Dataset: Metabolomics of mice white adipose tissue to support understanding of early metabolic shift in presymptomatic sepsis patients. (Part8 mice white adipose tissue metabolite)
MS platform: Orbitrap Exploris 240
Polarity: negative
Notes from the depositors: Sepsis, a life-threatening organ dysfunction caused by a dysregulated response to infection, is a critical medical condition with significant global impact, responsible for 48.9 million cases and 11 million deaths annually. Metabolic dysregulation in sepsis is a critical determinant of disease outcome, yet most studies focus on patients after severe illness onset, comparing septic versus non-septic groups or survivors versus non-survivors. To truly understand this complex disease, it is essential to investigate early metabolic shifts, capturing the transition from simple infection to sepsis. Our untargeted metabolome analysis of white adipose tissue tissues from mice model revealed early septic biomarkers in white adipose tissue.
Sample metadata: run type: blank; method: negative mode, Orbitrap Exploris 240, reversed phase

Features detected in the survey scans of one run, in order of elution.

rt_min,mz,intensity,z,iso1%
12.27,136.892,3.8e4,-,-
12.27,165.894,3.3e4,-,-
12.27,284.878,3.1e4,-,-
12.28,160.893,4.9e4,-,-
12.28,312.837,4.3e4,-,-
12.28,302.874,4.2e4,-,-
12.28,128.871,3.3e4,-,-
12.28,328.891,3.1e4,-,-
12.29,219.950,1.0e5,-,-
12.29,123.911,2.9e4,-,-
12.29,579.812,2.5e4,-,-
12.30,159.887,4.7e4,-,-
12.30,118.993,3.1e4,-,-
12.30,408.843,3.0e4,-,-
12.30,159.008,2.7e4,-,-
12.30,530.792,2.7e4,-,-
12.30,192.890,2.7e4,-,-
12.30,630.764,2.5e4,-,-
12.31,619.767,5.2e4,-,-
12.31,274.960,4.9e4,-,-
12.31,790.696,3.9e4,-,-
12.31,224.909,3.7e4,-,-
12.31,340.203,3.4e4,-,-
12.31,477.779,2.8e4,-,-
12.31,217.872,2.7e4,-,-
12.31,527.808,2.6e4,-,-
12.31,231.924,2.6e4,-,-
12.32,181.907,3.2e4,-,-
12.32,556.719,3.2e4,-,-
12.32,148.939,2.8e4,-,-
12.32,532.810,2.7e4,-,-
12.33,102.934,8.6e4,-,-
12.33,101.981,3.7e4,-,-
12.33,324.908,3.4e4,-,-
12.33,606.734,3.4e4,-,-
12.33,525.772,3.1e4,-,-
12.33,437.814,2.6e4,-,-
12.34,219.950,1.0e5,-,-
12.34,488.778,3.0e4,-,-
12.34,174.952,2.9e4,-,-
12.36,541.824,3.9e4,-,-
12.36,576.863,3.7e4,-,-
12.36,816.710,3.4e4,-,-
12.36,195.855,3.1e4,-,-
12.36,403.849,3.0e4,-,-
12.36,451.808,2.8e4,-,-
12.37,214.880,4.1e4,-,-
12.37,262.858,3.8e4,-,-
12.37,417.849,3.5e4,-,-
12.37,306.925,3.1e4,-,-
12.37,119.033,2.4e4,-,-
12.38,535.807,5.0e4,-,-
12.38,246.908,3.4e4,-,-
12.38,146.884,3.3e4,-,-
12.39,573.789,5.2e4,-,-
12.39,133.904,4.4e4,-,-
12.39,398.886,3.0e4,-,-
12.40,390.873,5.0e4,-,-
12.40,617.767,3.5e4,-,-
12.40,324.846,3.3e4,-,-
12.40,220.945,2.6e4,-,-
12.40,215.876,2.5e4,-,-
12.41,182.902,4.1e4,-,-
12.41,778.711,3.7e4,-,-
12.41,256.868,3.2e4,-,-
12.41,259.872,3.2e4,-,-
12.41,209.929,2.5e4,-,-
12.42,394.817,4.5e4,-,-
12.42,208.977,3.9e4,-,-
12.42,321.872,3.2e4,-,-
12.42,343.893,2.9e4,-,-
12.42,192.890,2.8e4,-,-
12.42,561.865,2.8e4,-,-
12.43,357.922,4.7e4,-,-
12.43,384.935,4.5e4,-,-
12.43,385.163,3.4e4,-,-
12.43,454.135,3.4e4,-,-
12.43,222.841,3.4e4,-,-
12.43,118.993,3.3e4,-,-
12.43,114.949,3.2e4,-,-
12.43,306.925,2.8e4,-,-
12.44,320.833,3.8e4,-,-
12.44,236.879,3.2e4,-,-
12.44,293.178,3.1e4,-,-
12.44,530.791,2.9e4,-,-
12.44,744.784,2.9e4,-,-
12.44,452.923,2.6e4,-,-
12.45,251.915,5.4e4,-,-
12.45,404.954,3.3e4,-,-
12.45,138.899,2.6e4,-,-
12.47,221.842,3.1e4,-,-
12.48,206.855,3.2e4,-,-
12.48,302.874,3.1e4,-,-
12.48,591.762,2.5e4,-,-
12.49,191.946,4.0e4,-,-
12.49,256.921,3.4e4,-,-
12.49,598.854,3.2e4,-,-
12.50,178.904,4.6e4,-,-
12.50,372.900,3.8e4,-,-
12.50,178.949,3.5e4,-,-
12.50,141.868,3.3e4,-,-
12.50,679.705,3.0e4,-,-
12.50,556.720,2.8e4,-,-
12.51,223.901,1.2e5,-,-
12.51,463.891,3.4e4,-,-
12.51,397.138,2.6e4,-,-
12.51,167.924,2.5e4,-,-
12.52,212.921,5.8e4,-,-
12.52,414.851,3.3e4,-,-
12.52,355.849,3.3e4,-,-
12.52,481.793,3.1e4,-,-
12.53,271.874,4.0e4,-,-
12.53,624.707,3.7e4,-,-
12.53,202.929,3.4e4,-,-
12.53,180.919,3.3e4,-,-
12.53,228.897,3.2e4,-,-
12.54,266.896,5.8e4,-,-
12.54,616.768,4.3e4,-,-
12.54,290.890,3.4e4,-,-
12.54,318.891,2.8e4,-,-
12.54,126.905,2.6e4,-,-
12.55,257.920,4.1e4,-,-
12.55,147.942,3.8e4,-,-
12.55,184.890,3.5e4,-,-
12.55,860.678,2.9e4,-,-
12.55,138.899,2.8e4,-,-
12.55,405.849,2.8e4,-,-
12.55,553.875,2.7e4,-,-
12.56,602.765,4.2e4,-,-
12.56,340.203,3.5e4,-,-
12.56,236.920,3.1e4,-,-
12.56,495.791,2.7e4,-,-
12.56,146.884,2.7e4,-,-
12.57,102.934,9.2e4,-,-
12.57,101.981,3.9e4,-,-
12.57,156.895,3.7e4,-,-
12.57,214.880,3.1e4,-,-
12.57,525.772,2.7e4,-,-
12.57,123.911,2.6e4,-,-
12.57,299.824,2.6e4,-,-
12.57,128.871,2.6e4,-,-
12.59,550.800,3.6e4,-,-
12.59,579.811,3.1e4,-,-
12.59,472.812,2.7e4,-,-
12.59,136.872,2.6e4,-,-
12.60,147.947,4.7e4,-,-
12.60,660.824,4.5e4,-,-
12.60,248.922,4.2e4,-,-
12.60,173.876,3.6e4,-,-
12.60,201.867,3.5e4,-,-
12.60,165.894,3.2e4,-,-
12.60,284.878,3.1e4,-,-
12.60,527.808,2.8e4,-,-
12.61,483.792,3.3e4,-,-
12.61,488.807,3.0e4,-,-
12.62,102.933,7.6e4,-,-
12.62,463.890,3.3e4,-,-
12.62,189.940,2.8e4,-,-
12.63,162.934,3.2e4,-,-
12.63,611.718,2.6e4,-,-
12.63,171.947,2.4e4,-,-
12.64,204.897,3.0e4,-,-
12.64,507.876,2.9e4,-,-
12.64,488.779,2.6e4,-,-
12.65,100.953,3.2e4,-,-
12.65,130.984,3.0e4,-,-
12.65,117.000,2.7e4,-,-
12.65,402.851,2.6e4,-,-
12.65,588.819,2.6e4,-,-
12.66,679.704,3.8e4,-,-
12.66,766.695,3.5e4,-,-
12.66,343.893,3.3e4,-,-
12.66,129.933,2.6e4,-,-
12.66,404.955,2.6e4,-,-
12.67,690.750,4.0e4,-,-
12.67,89.941,3.9e4,-,-
12.67,187.889,3.6e4,-,-
12.67,306.908,3.4e4,-,-
12.67,557.870,2.7e4,-,-
12.67,276.896,2.7e4,-,-
12.68,159.008,2.8e4,-,-
12.70,102.933,8.9e4,-,-
12.70,191.946,2.8e4,-,-
12.70,480.793,2.6e4,-,-
12.71,101.981,4.9e4,-,-
12.71,365.884,3.9e4,-,-
12.71,539.825,3.7e4,-,-
12.71,130.939,2.7e4,-,-
12.71,134.988,2.7e4,-,-
12.71,168.836,2.7e4,-,-
12.72,262.858,3.5e4,-,-
12.72,561.865,2.7e4,-,-
12.73,384.874,4.5e4,-,-
12.73,224.909,4.3e4,-,-
12.73,348.839,3.9e4,-,-
12.73,265.148,3.5e4,-,-
12.73,591.762,3.2e4,-,-
12.73,156.895,3.2e4,-,-
12.73,667.704,3.1e4,-,-
12.73,367.877,3.0e4,-,-
